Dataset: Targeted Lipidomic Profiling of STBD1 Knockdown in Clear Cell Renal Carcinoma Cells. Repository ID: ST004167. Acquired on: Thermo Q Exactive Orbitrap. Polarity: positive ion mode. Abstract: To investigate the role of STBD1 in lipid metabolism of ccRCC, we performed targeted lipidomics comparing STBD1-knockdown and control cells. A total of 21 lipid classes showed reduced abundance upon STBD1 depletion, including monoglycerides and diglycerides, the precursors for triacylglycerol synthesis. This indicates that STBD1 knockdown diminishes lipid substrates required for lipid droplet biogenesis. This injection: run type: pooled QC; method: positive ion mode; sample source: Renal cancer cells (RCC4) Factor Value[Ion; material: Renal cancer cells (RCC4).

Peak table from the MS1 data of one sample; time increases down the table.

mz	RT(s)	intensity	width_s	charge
659.4837	695	4.4e5	8	-
625.5167	695	1.6e5	6	-
437.1938	695	7.9e4	65	-
255.2317	695	4.4e4	50	-
809.5876	695	4.4e4	19	-
612.1829	695	3.8e4	32	-
795.6469	695	3.6e4	19	-
706.5747	696	7.1e5	10	1
800.6524	696	5.5e5	24	1
651.5322	696	5.3e5	8	1
1136.8037	696	4.4e5	6	1
1158.7857	696	4.0e5	6	1
607.4702	696	3.7e5	10	1
872.6387	696	2.6e5	16	1
629.5509	696	2.5e5	6	-
313.2735	696	2.4e5	14	-
650.6451	696	1.6e5	6	-
728.5572	696	1.6e5	8	1
563.6242	696	1.4e5	6	-
653.4665	696	9.5e4	6	-
587.5452	696	5.5e4	8	-
680.4814	696	5.3e4	16	-
665.4608	696	4.0e4	16	-
674.5566	696	3.9e4	10	-
658.5109	696	3.8e4	48	-
275.2773	696	3.7e4	11	-
1186.0192	698	3.4e5	8	1
756.5908	698	3.2e5	22	1
903.6546	698	1.7e5	14	1
894.6238	698	1.2e5	11	1
893.6250	698	7.6e4	8	-
584.4718	698	6.0e4	21	-
971.6417	698	5.6e4	16	-
350.2666	698	5.5e4	50	-
961.6130	698	4.3e4	16	-
920.6429	698	4.0e4	13	-
735.5718	698	3.7e4	17	-
698.5934	699	1.6e5	11	1
1132.7706	699	1.5e5	6	1
1110.7881	699	1.3e5	6	1
778.5736	699	8.5e4	25	1
790.5618	699	7.8e4	67	-
890.5865	699	7.5e4	16	1
535.9420	699	6.4e4	50	-
578.5231	699	4.5e4	6	-
809.6517	701	6.3e5	11	1
846.6225	701	5.8e5	14	1
633.4859	701	5.6e5	10	1
754.5721	701	5.1e5	11	1
662.5721	701	4.2e5	6	-
612.5567	701	2.8e5	10	1
651.5547	701	2.5e5	8	1
683.5014	701	1.8e5	8	1
868.6047	701	1.7e5	13	1
703.5483	701	1.2e5	13	-
591.5716	701	1.2e5	10	1
877.6388	701	7.6e4	11	1
726.6249	701	7.5e4	11	1
577.5202	701	6.9e4	10	-
661.6135	701	5.6e4	16	1
675.4704	701	5.2e4	6	-
269.2473	701	3.8e4	45	-
536.1661	701	3.6e4	45	-
693.5651	703	5.1e5	11	1
693.5420	703	3.8e5	6	1
812.6164	703	3.2e5	14	1
1212.0345	703	3.0e5	8	1
776.5548	703	2.0e5	11	1
688.5850	703	1.7e5	6	-
717.6691	703	1.6e5	9	1
717.6822	703	1.0e5	8	-
633.6125	703	1.0e5	6	-
653.5727	703	8.4e4	8	-
844.5404	703	8.3e4	9	-
717.6497	703	5.6e4	8	-
377.3261	703	4.5e4	42	-
394.3529	703	4.3e4	50	-
743.7503	703	4.0e4	6	-
625.6413	704	3.0e5	6	1
739.7164	704	2.7e5	11	1
1238.0504	704	1.7e5	6	1
339.2894	704	1.6e5	14	1
649.6608	704	7.5e4	6	-
337.8494	704	7.4e4	8	2
716.7337	704	6.3e4	9	-
1148.8004	704	5.5e4	6	-
1456.4432	704	5.1e4	6	-
688.6114	704	4.9e4	8	-
763.6401	704	4.6e4	13	1
880.6067	704	4.5e4	11	-
341.2324	704	4.2e4	45	-
838.6303	706	5.6e5	16	1
659.5018	706	4.3e5	8	1
864.6458	706	3.2e5	19	1
638.5726	706	2.9e5	9	1
677.5703	706	1.5e5	9	-
892.6796	706	1.1e5	49	1
603.5353	706	7.4e4	8	-
711.5165	706	6.5e4	8	-
675.5548	706	5.9e4	8	-
